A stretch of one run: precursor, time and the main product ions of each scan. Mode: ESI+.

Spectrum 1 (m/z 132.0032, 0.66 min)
(60.0449;48)
(72.9375;1000)
(73.0653;115)
(86.0603;20)
(90.9478;239)
(105.0700;28)
(113.9635;690)

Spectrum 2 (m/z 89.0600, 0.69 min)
(56.9655;74)
(61.0291;603)
(72.0449;1000)
(72.0813;295)
(89.0602;43)

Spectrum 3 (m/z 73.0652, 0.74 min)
(53.6383;130)
(55.0548;278)
(56.0500;161)
(57.5137;146)
(57.9798;151)
(61.1848;151)
(67.3585;175)
(73.0653;1000)

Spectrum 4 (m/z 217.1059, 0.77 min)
(69.0704;1000)
(83.0495;149)
(89.0600;183)
(101.0599;115)
(111.0439;376)
(111.1168;626)
(129.0698;153)
(155.0695;819)
(173.0800;699)
(217.1052;685)

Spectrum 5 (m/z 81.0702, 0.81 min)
(53.0393;43)
(64.0590;47)
(79.0546;822)
(81.0703;1000)

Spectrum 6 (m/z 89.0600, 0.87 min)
(56.9655;451)
(61.0290;715)
(72.0448;1000)
(72.0812;270)
(89.0602;70)

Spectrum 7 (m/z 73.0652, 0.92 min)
(55.0548;321)
(56.0501;93)
(60.2637;57)
(61.9013;44)
(62.1777;48)
(62.2756;56)
(73.0652;1000)

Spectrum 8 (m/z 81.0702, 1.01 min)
(53.0394;52)
(56.9656;83)
(56.9841;42)
(78.0604;49)
(79.0546;709)
(81.0703;1000)

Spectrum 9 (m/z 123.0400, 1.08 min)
(56.9654;159)
(68.9826;288)
(70.0130;155)
(79.0182;349)
(86.9930;1000)
(87.9936;85)
(88.0234;150)
(100.0243;39)
(105.0033;677)
(106.0040;66)

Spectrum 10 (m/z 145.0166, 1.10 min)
(82.0142;275)
(84.9600;707)
(86.9930;278)
(88.9529;1000)
(110.0087;636)
(111.0095;620)
(112.0061;407)
(128.0190;910)
(129.0201;900)
(130.0162;566)

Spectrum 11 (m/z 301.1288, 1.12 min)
(84.9601;635)
(186.9228;278)
(190.9149;271)
(214.9172;1000)
(216.9511;222)
(218.9097;885)
(232.9273;686)
(233.1062;263)
(236.9202;814)
(254.9315;258)

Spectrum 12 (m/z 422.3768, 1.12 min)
(84.9600;34)
(186.9227;52)
(214.9169;1000)
(216.9505;45)
(232.9274;854)
(233.9316;34)
(234.9606;32)
(250.9380;209)
(344.8740;50)
(362.8870;28)

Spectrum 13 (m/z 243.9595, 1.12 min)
(84.9600;492)
(175.0637;326)
(179.0007;252)
(197.0117;248)
(201.9734;243)
(202.9702;398)
(203.0586;620)
(219.9840;637)
(220.9808;1000)
(221.0684;248)

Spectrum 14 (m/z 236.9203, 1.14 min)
(84.9600;406)
(147.0324;191)
(173.0480;286)
(191.0584;1000)
(199.9407;97)
(200.9370;166)
(209.0688;119)
(217.9512;320)
(218.9474;589)
(219.0534;494)

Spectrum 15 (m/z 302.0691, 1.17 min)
(84.9600;597)
(158.9276;226)
(186.9221;284)
(214.9170;1000)
(216.9504;221)
(218.9106;316)
(232.9275;953)
(233.1051;350)
(251.1155;208)
(256.9297;247)

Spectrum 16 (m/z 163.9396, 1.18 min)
(84.9600;1000)
(85.9634;145)
(86.9561;176)
(86.9641;106)
(89.0600;148)
(100.0244;106)
(100.9910;126)
(119.0014;110)
(145.0341;124)
(146.9959;255)

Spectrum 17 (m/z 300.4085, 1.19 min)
(84.9600;773)
(186.9225;276)
(196.8908;220)
(214.8995;150)
(214.9171;863)
(216.9503;291)
(218.9096;702)
(232.9269;1000)
(236.9200;610)
(250.9385;130)

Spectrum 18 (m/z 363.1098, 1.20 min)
(84.9601;64)
(158.9276;53)
(186.9221;109)
(204.9329;56)
(214.9169;1000)
(215.9217;40)
(216.9504;47)
(232.9275;822)
(233.9315;48)
(250.9383;213)

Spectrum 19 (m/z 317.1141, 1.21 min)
(84.9602;201)
(186.9221;275)
(204.9332;198)
(214.9166;1000)
(230.8896;89)
(230.9482;144)
(232.9273;662)
(247.1215;137)
(248.9002;210)
(250.9394;158)

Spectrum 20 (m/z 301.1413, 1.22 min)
(84.9599;364)
(186.9223;224)
(214.9167;1000)
(216.9500;101)
(218.9092;493)
(232.9274;830)
(233.1063;107)
(236.9208;466)
(250.9392;235)
(301.1375;376)

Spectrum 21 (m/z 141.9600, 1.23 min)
(56.9654;110)
(82.0141;1000)
(83.0148;240)
(84.0117;108)
(88.9528;286)
(100.0244;995)
(101.0250;223)
(102.0221;123)
(113.9635;288)
(118.0351;119)

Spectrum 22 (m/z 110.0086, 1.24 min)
(56.9654;1000)
(70.0131;240)
(79.0182;870)
(87.0043;37)
(88.0234;445)

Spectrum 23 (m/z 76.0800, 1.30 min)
(56.9654;197)
(58.0657;1000)
(59.0735;358)
(76.0761;359)

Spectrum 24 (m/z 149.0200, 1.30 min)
(59.0498;49)
(73.0652;102)
(84.9600;747)
(102.9702;48)
(121.0282;151)
(130.9660;51)
(131.0189;44)
(132.0034;41)
(132.1013;38)
(149.0228;1000)

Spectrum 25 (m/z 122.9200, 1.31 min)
(56.9654;166)
(68.9826;347)
(70.0131;130)
(79.0182;422)
(82.0142;42)
(86.9930;1000)
(87.9936;72)
(88.0234;195)
(100.0246;46)
(105.0033;554)

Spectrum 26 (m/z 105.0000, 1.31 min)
(58.0658;58)
(60.0814;1000)
(61.0846;50)
(68.9826;236)
(86.9929;201)

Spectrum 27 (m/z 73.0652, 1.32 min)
(52.0896;20)
(55.0548;151)
(56.0501;37)
(56.9654;1000)
(58.0656;39)
(73.0651;213)

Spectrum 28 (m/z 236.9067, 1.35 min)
(84.9600;401)
(149.0111;58)
(159.0647;50)
(173.0484;332)
(191.0584;1000)
(209.0696;197)
(217.9521;226)
(218.9479;367)
(219.0533;465)
(219.0894;54)

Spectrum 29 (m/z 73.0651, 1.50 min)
(54.6230;114)
(55.0547;574)
(56.0501;161)
(56.9654;144)
(60.1755;109)
(73.0652;1000)

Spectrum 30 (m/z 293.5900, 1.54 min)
(104.1070;80)
(156.0355;39)
(171.0409;58)
(184.0487;35)
(193.0540;104)
(202.0591;1000)
(203.0469;57)
(212.0418;47)
(221.0290;25)
(239.0429;30)

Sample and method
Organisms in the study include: Bacteria, Fungi
MS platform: Q Exactive Plus
Study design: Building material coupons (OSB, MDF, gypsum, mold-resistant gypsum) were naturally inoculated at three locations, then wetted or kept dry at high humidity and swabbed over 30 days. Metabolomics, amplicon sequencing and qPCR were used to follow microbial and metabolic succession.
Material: building material coupon swab
Setting: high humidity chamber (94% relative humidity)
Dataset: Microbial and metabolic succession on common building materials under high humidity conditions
